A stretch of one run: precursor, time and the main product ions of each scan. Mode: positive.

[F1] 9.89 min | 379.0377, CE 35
mz_values = [309.920, 310.948]
intensity_values = [31, 100]

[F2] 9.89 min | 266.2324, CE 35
mz_values = [136.096, 138.154, 166.101, 174.037, 192.043, 202.057, 202.982, 220.159, 221.176, 223.159, 225.016, 230.080, 237.918, 247.946, 249.055, 250.098, 251.087, 252.253]
intensity_values = [2, 6, 7, 9, 5, 49, 5, 3, 7, 5, 5, 3, 100, 15, 47, 5, 11, 5]

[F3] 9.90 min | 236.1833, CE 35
mz_values = [159.130, 166.154, 179.072, 180.199, 190.190, 190.897, 193.878, 194.957, 197.995, 208.225, 217.851, 218.890, 221.120]
intensity_values = [8, 100, 19, 34, 6, 2, 3, 8, 3, 1, 21, 4, 12]

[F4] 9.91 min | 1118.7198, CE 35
mz_values = [612.144, 665.443]
intensity_values = [100, 12]

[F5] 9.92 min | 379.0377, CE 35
mz_values = [310.136, 311.018]
intensity_values = [40, 100]

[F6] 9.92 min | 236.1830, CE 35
mz_values = [105.970, 148.171, 150.114, 152.104, 153.158, 159.072, 166.182, 167.908, 172.075, 180.224, 189.214, 190.057, 193.025, 194.910, 208.103, 212.124, 218.140]
intensity_values = [3, 4, 2, 3, 2, 16, 100, 2, 5, 23, 1, 5, 2, 11, 7, 2, 21]

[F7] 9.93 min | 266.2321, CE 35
mz_values = [166.119, 167.182, 167.927, 174.151, 192.178, 196.211, 201.135, 202.117, 221.054, 222.170, 225.040, 230.226, 238.062, 239.056, 248.012, 249.150, 250.163, 250.976]
intensity_values = [12, 4, 2, 8, 6, 3, 3, 38, 6, 2, 7, 4, 100, 4, 18, 30, 7, 27]

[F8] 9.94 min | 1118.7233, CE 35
mz_values = [668.621, 954.777, 1100.314]
intensity_values = [71, 100, 27]

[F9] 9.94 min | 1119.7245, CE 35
mz_values = [1101.575]
intensity_values = [100]

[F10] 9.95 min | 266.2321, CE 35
mz_values = [97.106, 138.111, 166.182, 167.141, 174.103, 194.939, 202.094, 206.060, 220.052, 221.963, 222.840, 224.983, 237.945, 239.166, 248.078, 249.155, 249.992, 250.975]
intensity_values = [2, 4, 9, 4, 5, 3, 49, 4, 5, 6, 5, 14, 100, 7, 27, 38, 4, 40]

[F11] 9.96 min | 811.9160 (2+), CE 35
mz_values = [666.251, 667.129, 680.447, 722.857, 723.639, 728.169, 736.447, 737.083, 737.972, 788.454, 789.202, 793.681, 802.181, 1066.492, 1164.661, 1165.589, 1166.522, 1222.605]
intensity_values = [13, 6, 60, 12, 6, 7, 22, 100, 7, 19, 9, 11, 8, 6, 8, 15, 9, 9]

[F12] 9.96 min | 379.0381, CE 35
mz_values = [310.052, 310.963]
intensity_values = [38, 100]

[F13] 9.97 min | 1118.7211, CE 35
mz_values = [762.069]
intensity_values = [100]

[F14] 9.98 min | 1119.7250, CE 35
mz_values = [1031.559, 1091.706]
intensity_values = [100, 94]

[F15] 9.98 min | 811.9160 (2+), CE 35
mz_values = [666.328, 667.069, 680.269, 681.054, 723.137, 728.619, 736.746, 737.483, 788.624, 789.483, 794.211, 802.119, 1066.527, 1164.550, 1165.575, 1166.633, 1222.641, 1223.640]
intensity_values = [13, 7, 61, 34, 15, 6, 100, 86, 27, 6, 10, 6, 9, 9, 23, 10, 10, 5]

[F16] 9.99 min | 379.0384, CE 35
mz_values = [310.046, 310.985]
intensity_values = [39, 100]

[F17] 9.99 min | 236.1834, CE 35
mz_values = [145.953, 151.018, 158.971, 166.194, 179.034, 190.151, 192.121, 194.014, 195.107, 204.026, 205.223, 207.758, 213.151, 218.152]
intensity_values = [2, 8, 13, 100, 2, 11, 3, 5, 5, 1, 2, 5, 10, 22]

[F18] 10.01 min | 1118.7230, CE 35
mz_values = [666.428, 1100.307]
intensity_values = [100, 68]

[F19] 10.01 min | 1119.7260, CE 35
mz_values = [362.029, 454.898, 694.950, 724.972, 735.036, 877.078, 964.068, 1091.767]
intensity_values = [100, 53, 11, 39, 33, 29, 43, 48]

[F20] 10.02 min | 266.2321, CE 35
mz_values = [130.072, 136.090, 148.097, 165.978, 166.856, 174.093, 202.126, 203.027, 220.068, 221.132, 227.893, 230.218, 238.045, 248.097, 249.131, 251.029, 257.004, 257.787]
intensity_values = [3, 3, 5, 11, 6, 7, 54, 4, 5, 3, 7, 3, 92, 29, 100, 12, 8, 3]

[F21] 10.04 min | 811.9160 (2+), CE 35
mz_values = [666.231, 667.070, 680.256, 681.046, 723.105, 728.491, 736.727, 737.504, 788.625, 789.557, 793.747, 802.136, 1066.487, 1067.534, 1164.570, 1165.610, 1166.601, 1222.661]
intensity_values = [14, 8, 62, 31, 17, 6, 100, 79, 29, 5, 12, 8, 9, 6, 11, 22, 10, 7]

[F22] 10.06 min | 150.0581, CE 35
mz_values = [104.076, 133.085]
intensity_values = [31, 100]

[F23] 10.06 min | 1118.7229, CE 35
mz_values = [759.009, 862.635]
intensity_values = [100, 20]

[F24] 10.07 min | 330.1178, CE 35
mz_values = [150.157, 156.044, 168.076, 201.208, 286.088, 312.092, 313.086]
intensity_values = [50, 1, 100, 5, 3, 6, 3]

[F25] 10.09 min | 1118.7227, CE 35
mz_values = [666.055, 667.499]
intensity_values = [100, 94]

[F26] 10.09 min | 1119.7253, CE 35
mz_values = [1100.159]
intensity_values = [100]

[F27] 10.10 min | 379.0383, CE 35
mz_values = [309.970, 310.957]
intensity_values = [30, 100]

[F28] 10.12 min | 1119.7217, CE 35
mz_values = [748.732]
intensity_values = [100]

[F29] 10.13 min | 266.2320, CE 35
mz_values = [138.040, 166.051, 167.072, 167.934, 174.082, 174.963, 202.130, 218.056, 220.157, 222.097, 224.936, 236.279, 238.100, 238.972, 240.991, 248.201, 249.311, 251.022]
intensity_values = [3, 9, 7, 4, 14, 6, 51, 3, 4, 5, 4, 7, 100, 7, 4, 33, 16, 30]

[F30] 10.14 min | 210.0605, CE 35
mz_values = [174.967, 192.891]
intensity_values = [5, 100]

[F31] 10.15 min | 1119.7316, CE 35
mz_values = [774.774]
intensity_values = [100]

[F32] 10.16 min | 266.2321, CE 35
mz_values = [122.089, 145.172, 166.105, 167.059, 174.021, 184.034, 202.109, 208.011, 220.019, 223.052, 224.083, 225.105, 238.034, 238.981, 248.069, 249.069, 250.941, 257.783]
intensity_values = [4, 4, 10, 7, 9, 4, 70, 6, 7, 4, 5, 3, 100, 8, 31, 39, 30, 5]

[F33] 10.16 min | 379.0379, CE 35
mz_values = [309.979, 310.956]
intensity_values = [31, 100]

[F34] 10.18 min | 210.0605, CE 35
mz_values = [175.001, 192.920]
intensity_values = [6, 100]

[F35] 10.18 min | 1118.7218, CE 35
mz_values = [344.087]
intensity_values = [100]

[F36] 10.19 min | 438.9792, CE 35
mz_values = [271.056, 304.983, 307.045, 314.872, 332.994, 335.059, 348.942, 359.025, 376.881, 394.891, 402.977, 420.952]
intensity_values = [1, 4, 1, 3, 10, 1, 1, 1, 5, 17, 9, 100]

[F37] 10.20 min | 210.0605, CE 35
mz_values = [175.081, 192.912]
intensity_values = [6, 100]

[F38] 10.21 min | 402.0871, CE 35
mz_values = [137.162, 171.074, 195.120, 240.304, 269.871, 286.239, 295.328, 305.694, 312.008, 330.007, 342.048, 384.044]
intensity_values = [100, 13, 16, 83, 17, 11, 30, 53, 39, 40, 43, 76]

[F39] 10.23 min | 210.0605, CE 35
mz_values = [175.002, 192.918]
intensity_values = [6, 100]

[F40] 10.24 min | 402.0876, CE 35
mz_values = [183.224, 268.220, 287.308, 287.958, 296.044, 312.118, 384.093, 386.336]
intensity_values = [63, 32, 59, 14, 100, 15, 100, 59]

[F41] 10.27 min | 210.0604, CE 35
mz_values = [175.050, 192.918]
intensity_values = [5, 100]

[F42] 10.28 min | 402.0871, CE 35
mz_values = [271.084, 340.203, 343.394, 344.984, 373.820, 383.893, 386.767]
intensity_values = [40, 13, 35, 16, 5, 100, 17]

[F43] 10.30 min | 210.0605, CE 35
mz_values = [175.073, 192.944]
intensity_values = [6, 100]

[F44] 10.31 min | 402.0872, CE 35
mz_values = [202.082, 240.148, 262.998, 295.880, 302.070, 312.864, 331.012, 346.186, 356.438, 357.966, 383.910, 386.149, 386.902, 388.766]
intensity_values = [7, 31, 13, 5, 17, 6, 12, 11, 6, 21, 100, 12, 11, 45]

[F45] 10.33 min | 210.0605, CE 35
mz_values = [175.012, 192.913]
intensity_values = [6, 100]

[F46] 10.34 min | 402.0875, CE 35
mz_values = [239.077, 271.284, 285.721, 287.037, 355.972, 358.330, 370.134, 383.784, 384.652, 388.355]
intensity_values = [35, 20, 7, 19, 12, 34, 18, 100, 14, 22]

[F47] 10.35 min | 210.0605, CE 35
mz_values = [175.096, 192.440, 193.055]
intensity_values = [8, 10, 100]

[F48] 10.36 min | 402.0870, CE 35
mz_values = [183.913, 190.046, 210.915, 251.813, 295.701, 296.312, 304.072, 306.198, 311.963, 340.104, 356.106, 357.231, 375.271, 381.912, 384.069, 386.161]
intensity_values = [28, 21, 48, 7, 50, 13, 9, 47, 28, 48, 24, 9, 28, 100, 51, 59]

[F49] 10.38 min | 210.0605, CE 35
mz_values = [175.058, 192.880]
intensity_values = [6, 100]

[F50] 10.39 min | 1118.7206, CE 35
mz_values = [500.049, 502.038, 556.657, 877.641, 908.427]
intensity_values = [62, 50, 61, 98, 100]

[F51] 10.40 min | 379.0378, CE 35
mz_values = [310.013, 310.984]
intensity_values = [32, 100]

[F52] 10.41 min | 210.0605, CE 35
mz_values = [175.047, 192.950]
intensity_values = [6, 100]

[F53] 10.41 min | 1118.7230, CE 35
mz_values = [488.204]
intensity_values = [100]

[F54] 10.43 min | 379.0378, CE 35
mz_values = [309.995, 310.968]
intensity_values = [29, 100]

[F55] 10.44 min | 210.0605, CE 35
mz_values = [175.061, 192.931]
intensity_values = [6, 100]

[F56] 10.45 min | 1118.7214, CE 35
mz_values = [1091.778]
intensity_values = [100]

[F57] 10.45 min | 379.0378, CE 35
mz_values = [310.040, 310.994]
intensity_values = [32, 100]

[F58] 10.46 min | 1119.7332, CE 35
mz_values = [833.533, 894.756, 1091.564]
intensity_values = [14, 85, 100]

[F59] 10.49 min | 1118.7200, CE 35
mz_values = [667.552]
intensity_values = [100]

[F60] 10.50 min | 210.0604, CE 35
mz_values = [174.989, 192.925]
intensity_values = [5, 100]

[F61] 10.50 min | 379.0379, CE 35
mz_values = [309.989, 310.947]
intensity_values = [32, 100]

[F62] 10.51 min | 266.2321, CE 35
mz_values = [166.191, 174.200, 175.140, 191.211, 193.189, 202.138, 203.089, 212.119, 219.264, 220.045, 222.182, 222.987, 225.089, 236.185, 238.054, 249.060, 250.047, 251.197]
intensity_values = [8, 5, 3, 3, 3, 59, 6, 3, 3, 5, 6, 7, 7, 5, 100, 59, 6, 15]

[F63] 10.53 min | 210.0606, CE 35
mz_values = [175.027, 192.950]
intensity_values = [6, 100]

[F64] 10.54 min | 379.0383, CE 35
mz_values = [309.977, 310.961]
intensity_values = [30, 100]

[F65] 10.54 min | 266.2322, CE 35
mz_values = [118.090, 166.007, 167.199, 174.088, 178.120, 192.176, 193.109, 195.086, 202.105, 203.073, 225.065, 236.299, 238.006, 239.094, 243.008, 247.994, 249.134, 251.042]
intensity_values = [4, 18, 6, 15, 4, 5, 6, 8, 100, 5, 11, 7, 90, 7, 4, 34, 54, 35]

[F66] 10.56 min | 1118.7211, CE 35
mz_values = [762.314]
intensity_values = [100]

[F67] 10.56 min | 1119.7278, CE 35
mz_values = [664.987]
intensity_values = [100]

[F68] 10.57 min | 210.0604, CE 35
mz_values = [175.050, 192.925]
intensity_values = [7, 100]

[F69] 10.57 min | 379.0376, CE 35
mz_values = [309.990, 310.983]
intensity_values = [33, 100]

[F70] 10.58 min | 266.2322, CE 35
mz_values = [138.120, 153.170, 166.045, 167.063, 173.971, 175.107, 192.142, 202.070, 203.241, 222.948, 225.074, 236.007, 238.011, 239.044, 248.042, 249.126, 250.088, 251.019]
intensity_values = [4, 3, 11, 5, 5, 3, 3, 36, 8, 8, 8, 2, 100, 4, 19, 26, 9, 17]

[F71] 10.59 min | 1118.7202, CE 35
mz_values = [815.386]
intensity_values = [100]

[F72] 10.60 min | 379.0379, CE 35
mz_values = [310.001, 311.013]
intensity_values = [30, 100]

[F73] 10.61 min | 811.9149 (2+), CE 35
mz_values = [666.185, 680.272, 680.993, 723.202, 728.104, 736.801, 737.520, 788.613, 793.655, 794.479, 802.263, 1065.585, 1066.542, 1164.591, 1165.596, 1166.546, 1222.654, 1223.627]
intensity_values = [12, 45, 24, 19, 5, 100, 52, 25, 8, 5, 8, 6, 8, 10, 17, 9, 8, 4]

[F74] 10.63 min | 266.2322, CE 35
mz_values = [166.078, 167.086, 168.142, 174.060, 192.112, 195.197, 202.112, 220.065, 222.014, 225.174, 230.182, 236.098, 238.015, 238.834, 248.134, 249.071, 249.989, 250.989]
intensity_values = [15, 7, 5, 6, 6, 5, 39, 7, 4, 5, 4, 5, 100, 4, 26, 47, 6, 19]

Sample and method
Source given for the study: Brassica oleracea var. capitata
Instrument: LTQ-FT (Thermo Fisher Scientific)
Run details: organism: Brassica oleracea var. capitata; cultivar: YR Tenkuu; tissue: leaf
Project: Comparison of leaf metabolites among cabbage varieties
